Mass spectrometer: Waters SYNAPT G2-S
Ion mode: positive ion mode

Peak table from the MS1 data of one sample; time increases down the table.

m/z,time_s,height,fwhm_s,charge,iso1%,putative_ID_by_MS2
837.6127,571,1.8e3,60,-,-,
805.0490,571,1.7e3,35,-,-,
524.3698,576,4.2e6,16,1,28,LPC 18:0; C26H54NO7P [M+H]+
546.3512,576,1.0e6,16,1,26,
482.3230,576,4.1e5,12,1,23,
562.3252,576,1.8e5,16,1,25,
487.2782,576,8.1e4,16,-,-,
506.3592,576,7.9e4,16,-,-,
341.3047,576,7.0e4,16,-,-,
473.3438,576,3.8e4,25,-,-,
104.1074,576,2.6e4,16,-,-,
465.3153,576,2.4e4,25,-,-,
337.2735,576,1.7e4,16,-,-,
664.4161,576,1.2e4,16,1,39,
341.2655,576,1.0e4,21,-,-,
731.6032,576,7.2e3,42,1,45,
660.4208,576,7.1e3,16,-,-,
355.2816,576,6.8e3,29,-,-,
682.4021,576,6.5e3,17,-,-,
686.3974,576,4.8e3,21,-,-,
782.5184,576,4.3e3,34,-,-,
825.6144,576,2.7e3,51,-,-,
836.4971,576,2.7e3,38,-,-,
808.5236,576,2.1e3,38,-,-,
550.3846,580,5.7e4,17,-,-,
672.4194,580,4.5e4,17,1,34,
572.3666,580,1.3e4,17,-,-,
694.4042,580,9.6e3,12,-,-,
684.4203,580,5.8e3,21,-,-,
724.4504,580,4.7e3,16,-,-,
716.4077,580,2.3e3,26,-,-,
680.4114,580,2.2e3,21,-,-,
608.3899,584,4.4e4,16,1,33,
630.3721,584,3.7e4,16,-,-,
170.0965,584,6.4e3,64,-,-,
443.3330,584,3.5e3,21,-,-,
217.1049,584,2.4e3,59,-,-,
399.3068,584,2.3e3,21,-,-,
615.4943,584,2.2e3,26,-,-,
806.4514,584,1.7e3,26,-,-,
